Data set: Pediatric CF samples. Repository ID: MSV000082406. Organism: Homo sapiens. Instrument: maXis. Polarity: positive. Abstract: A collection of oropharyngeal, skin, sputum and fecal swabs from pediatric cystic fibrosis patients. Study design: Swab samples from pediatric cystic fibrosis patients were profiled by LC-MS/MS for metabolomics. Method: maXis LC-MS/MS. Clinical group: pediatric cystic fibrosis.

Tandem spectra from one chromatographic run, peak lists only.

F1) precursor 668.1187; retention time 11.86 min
mass/charge int
668.1227 999
665.5630 613
496.3305 556
447.2905 475
389.2586 461
438.2860 427
117.0878 419
563.3701 416
666.5614 370
621.4216 359
505.3341 353
448.2967 346
365.1303 316
115.0714 294
351.2264 288
233.1715 274
157.1178 266
313.1948 264
409.2672 231
390.2566 222
503.3260 214
291.2189 212
467.3122 205
525.3401 205
380.7454 197
664.5515 195
380.2430 190
329.1887 184

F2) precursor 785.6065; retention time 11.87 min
mass/charge int
785.6065 999
184.0700 449
783.6010 399
145.0885 142
223.0950 141
781.6281 107
783.0430 104
305.1387 102
255.2297 101
412.3586 98
270.2502 97
185.0770 94
782.6353 91
111.0738 88
610.4722 88
377.2568 85
469.3031 85
311.1784 81
515.3967 81
235.1241 79
764.1937 79
131.0793 77
202.0119 77
501.2764 77
613.5195 76
159.1048 74
323.3278 74
698.4576 74

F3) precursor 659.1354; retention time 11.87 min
mass/charge int
309.2754 999
233.1702 440
311.2921 297
505.3301 232
563.3776 220
175.1308 219
157.1180 186
310.2772 185
389.2413 156
367.2710 151
656.5273 132
657.4194 126
657.5266 112
349.2542 104
621.4182 98
115.0607 90
425.3015 90
657.4868 85
117.0857 83
251.1892 83
380.2363 83
291.2117 75
342.2188 75
350.2181 74
495.8370 67
609.4808 66
305.8814 65
133.0934 62

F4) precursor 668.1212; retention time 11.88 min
mass/charge int
668.1218 999
447.2932 520
621.4120 467
563.3784 423
389.2496 364
505.3357 364
233.1706 363
117.0859 340
438.2844 332
409.2655 258
438.7873 224
186.1214 218
665.5612 201
215.1409 193
115.0706 191
273.1819 188
331.2085 179
157.1206 171
525.8433 167
313.1967 166
664.5558 166
325.1910 159
390.2543 152
666.5679 152
175.1271 151
467.3040 122
365.1299 119
496.8287 117

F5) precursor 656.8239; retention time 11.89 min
mass/charge int
309.2760 999
233.1714 322
175.1285 262
291.2159 216
621.4166 202
587.4976 167
338.1076 158
505.3337 154
311.2911 140
563.3772 132
310.2749 109
215.1580 107
157.1236 101
654.5636 98
309.2297 92
609.5004 91
197.1115 81
117.0860 79
653.5366 79
654.5093 78
313.1972 77
247.8317 74
263.2493 74
458.8052 71
337.1041 68
429.2734 68
339.1025 67
347.2306 67

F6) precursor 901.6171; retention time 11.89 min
mass/charge int
337.1028 999
338.1041 269
365.1311 185
899.6337 118
587.5016 117
585.4784 105
897.6824 102
588.5093 98
899.6818 83
117.0888 74
409.2676 72
899.7352 71
233.1799 62
899.9611 60
157.1205 59
136.1138 58
113.0467 55
898.7202 55
279.1866 52
265.2549 49
157.0847 47
214.1327 47
670.4572 46
239.1623 46
898.6588 44
177.1098 44
898.5344 44
133.0809 41

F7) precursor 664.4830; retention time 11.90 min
mass/charge int
447.2930 999
117.0866 827
505.3334 778
621.4150 766
563.3788 746
233.1699 706
175.1292 684
186.1193 567
438.2945 562
157.1194 552
389.2497 539
291.2130 487
409.2707 397
448.2935 373
273.1833 365
215.1411 319
380.2368 300
351.2281 294
506.3393 287
215.1606 277
244.1640 273
503.3144 270
331.2068 251
365.1345 234
115.0723 233
137.1022 232
622.4196 228
349.2573 222

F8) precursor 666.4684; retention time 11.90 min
mass/charge int
447.2891 999
233.1719 927
663.5495 822
621.4184 771
563.3721 748
389.2492 697
175.1285 692
505.3335 652
117.0863 579
186.1192 553
664.5582 481
157.1189 386
244.1657 380
291.2152 354
467.3038 348
115.0700 341
215.1406 277
365.1396 262
409.2713 251
564.3810 243
506.3406 231
273.1815 219
380.2433 219
331.2265 209
496.3289 203
438.2880 177
371.2371 175
429.2818 174

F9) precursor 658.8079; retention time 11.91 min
mass/charge int
309.2762 999
233.1750 301
447.2899 278
505.3336 222
310.2849 220
117.0867 209
175.1325 171
291.2170 162
311.2903 161
621.4119 122
459.3630 93
429.2855 90
115.0712 87
367.2735 81
157.1210 80
108.0807 77
463.3510 76
389.2506 70
101.0948 65
448.3058 65
193.1420 63
540.4042 59
655.5534 58
656.5147 57
427.7793 56
588.5023 56
616.4711 54
349.2510 54

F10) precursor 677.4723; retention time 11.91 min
mass/charge int
365.1343 999
337.1030 513
327.2248 220
609.4849 178
366.1354 159
338.1036 110
283.2597 108
610.4888 78
675.5128 62
611.4907 58
133.0976 34

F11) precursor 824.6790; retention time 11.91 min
mass/charge int
255.2297 999
824.6902 202
256.2311 195
822.6662 147
261.1091 146
133.0828 122
295.2022 103
691.4927 94
822.2352 92
513.3518 90
550.3758 85
258.2399 83
171.1073 81
439.2952 72
537.3691 71
147.1169 68
795.5534 68
204.0332 66
233.1872 66
554.3711 66
209.1469 65
566.4323 65
216.9303 64
253.2105 64
642.4858 62
202.0791 60
218.9314 60
87.0368 58

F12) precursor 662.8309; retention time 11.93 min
mass/charge int
175.1294 999
117.0871 967
447.2904 796
233.1723 609
563.3773 546
157.1185 501
505.3343 465
621.4144 460
389.2505 442
186.1201 348
291.2137 299
506.3353 269
331.2077 251
273.1844 212
622.4169 193
99.0760 176
115.0710 174
564.3858 163
503.3146 151
380.2408 147
438.2826 146
429.2842 146
367.2704 141
311.2939 134
467.3008 133
438.7866 133
487.3328 130
448.2933 129
